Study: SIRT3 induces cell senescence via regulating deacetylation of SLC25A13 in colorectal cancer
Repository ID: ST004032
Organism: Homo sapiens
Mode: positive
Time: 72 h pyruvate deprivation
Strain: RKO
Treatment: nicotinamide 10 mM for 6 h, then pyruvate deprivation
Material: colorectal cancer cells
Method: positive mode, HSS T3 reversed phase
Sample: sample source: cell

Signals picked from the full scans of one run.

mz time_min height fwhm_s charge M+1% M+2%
295.1272 8.07 1.7e6 3 - - -
102.0464 8.07 1.6e6 3 - - -
483.1190 8.07 1.4e6 3 - - -
144.0802 8.07 1.3e6 3 - - -
243.0963 8.07 1.1e6 3 - - -
351.1203 8.07 1.1e6 3 - - -
336.1537 8.07 8.5e5 3 - - -
256.8492 8.09 5.1e6 5 3 43 -
328.1373 8.09 2.9e6 3 - - -
192.1374 8.09 2.3e6 4 - - -
105.0698 8.09 2.1e6 4 - - -
449.2219 8.09 1.9e6 4 - - -
227.1014 8.09 1.9e6 7 - - -
283.1208 8.09 1.5e6 3 - - -
358.1952 8.09 1.2e6 4 - - -
601.3312 8.09 1.1e6 4 - - -
344.1797 8.09 1.0e6 8 - - -
207.1117 8.09 7.1e5 5 - - -
346.1592 8.09 7.0e5 5 - - -
223.1066 8.10 5.1e6 4 - - -
585.3715 8.10 3.7e6 5 - - -
584.2025 8.10 3.7e6 3 - - -
360.1998 8.10 2.5e6 3 - - -
242.1739 8.10 2.2e6 3 - - -
183.1121 8.10 2.0e6 4 - - -
263.6830 8.10 1.9e6 4 - - -
267.0961 8.10 1.9e6 4 - - -
238.1060 8.10 1.8e6 3 - - -
263.9338 8.10 1.5e6 3 - - -
251.0765 8.10 1.5e6 3 - - -
370.1336 8.10 1.4e6 9 - - -
312.1900 8.10 1.3e6 5 - - -
260.1591 8.10 1.2e6 6 - - -
362.7568 8.10 1.1e6 3 - - -
526.3587 8.10 9.3e5 4 - - -
230.1012 8.10 9.0e5 7 - - -
268.1165 8.10 8.8e5 3 - - -
120.0442 8.10 7.7e5 3 - - -
249.1255 8.10 6.4e5 3 - - -
710.0741 8.11 5.0e6 3 - - -
